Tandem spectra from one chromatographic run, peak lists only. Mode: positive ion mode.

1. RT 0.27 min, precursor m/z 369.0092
strong (>30%): 369.0074 80.9482
medium (5-30%): 96.9222 191.0407 82.9452 112.8956 235.9736 206.9936 123.9234
weak (<5%): 307.0000 183.8232 325.0120 205.1997 328.0293 235.0268 67.0489

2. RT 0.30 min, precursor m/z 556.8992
strong (>30%): 403.0082
medium (5-30%): 460.9658 96.9221 80.9483 462.9630 337.0642 376.0118 381.0194 207.0147 423.0728 192.0175 98.9195 538.1383

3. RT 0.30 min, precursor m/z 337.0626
strong (>30%): 337.0624
medium (5-30%): 204.0247 279.0569 132.0034 203.0770 175.0458 138.0528 247.0672 146.0191 233.0515 221.0877 217.0565 178.0089
weak (<5%): 160.0349 261.0461 62.9823 164.0296 221.0530 265.0649 235.0670 182.0424 189.0615 72.0813 293.0728 103.9846

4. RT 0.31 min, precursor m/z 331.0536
strong (>30%): 331.0522 287.0555 225.0551 243.0658
medium (5-30%): 269.0451 305.0663 56.9647 199.0758 181.0652 261.0766 125.1077 164.0233 217.0863 201.0548 231.0656 142.0177 144.0334 251.0344 172.0284
weak (<5%): 200.0233 197.0599 245.0450 213.0549 183.0445

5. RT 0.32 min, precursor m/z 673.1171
strong (>30%): 337.0626 315.0804 381.0264
medium (5-30%): 204.0250 199.9914
weak (<5%): 279.0580 359.0443

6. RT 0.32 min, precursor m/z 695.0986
strong (>30%): 359.0447 337.0623
medium (5-30%): 403.0073 269.0501 315.0802 204.0242 247.0680 138.0528 695.1063 206.9945 599.4995 481.7033 436.7246 685.4077 631.1161 255.0345 377.8046 286.0243

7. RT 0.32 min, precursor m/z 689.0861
strong (>30%): 315.0804 353.0364
medium (5-30%): 396.9940
weak (<5%): 182.0421

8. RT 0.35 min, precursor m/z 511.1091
strong (>30%): 331.0450 287.0553
medium (5-30%): 225.0545 305.0652 243.0672 269.0450 349.0547
weak (<5%): 261.0742 217.0865

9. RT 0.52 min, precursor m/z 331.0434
strong (>30%): 287.0553 243.0655 331.0473 225.0549 269.0447 305.0657
medium (5-30%): 56.9653 199.0757 181.0647 164.0235 261.0758 217.0863 231.0657 125.1073 200.0233 172.0284 183.0439 142.0175 245.0446 182.0336 130.0179 201.0544
weak (<5%): 213.0553 156.0336 128.0019 162.0077 160.0289 197.0601

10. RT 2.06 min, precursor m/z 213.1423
strong (>30%): 213.1423 129.0479
medium (5-30%): 145.0429 195.1309 131.0273 197.1110 84.9601 133.1062
weak (<5%): 75.0424 69.9920 58.9853

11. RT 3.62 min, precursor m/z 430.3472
strong (>30%): 359.2887 377.2992
medium (5-30%): 358.2816 341.2770 245.1552 217.1901
weak (<5%): 323.2674 163.1426

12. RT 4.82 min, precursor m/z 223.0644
strong (>30%): 84.9598 223.0641
medium (5-30%): 218.3739 79.2785 112.3692 65.8557 52.1473 54.7650 69.0452 52.3184 50.3383

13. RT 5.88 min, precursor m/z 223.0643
strong (>30%): 223.0637 84.9597
medium (5-30%): 169.9242 176.8249 89.8829 140.9595 220.8023 60.9272

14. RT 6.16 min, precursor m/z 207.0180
strong (>30%): 115.9642 133.9747
medium (5-30%): 184.0018 116.9721 124.0871
weak (<5%): 165.9911

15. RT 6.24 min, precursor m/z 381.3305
strong (>30%): 381.3306
medium (5-30%): 145.0431 129.0477 363.3196
weak (<5%): 204.9821 67.9218

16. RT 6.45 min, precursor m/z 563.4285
strong (>30%): 339.2512
medium (5-30%): 563.4254 247.1686 359.3467 364.2912 71.8773 350.1848 62.0011 63.9552

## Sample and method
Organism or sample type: Homo sapiens
MS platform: Q Exactive
Study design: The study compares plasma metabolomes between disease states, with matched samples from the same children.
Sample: extract: methanol-water 4:1; material: blood plasma; method: C18 reverse phase, positive mode, Q Exactive; clinical group: Kawasaki disease, acute illness
Data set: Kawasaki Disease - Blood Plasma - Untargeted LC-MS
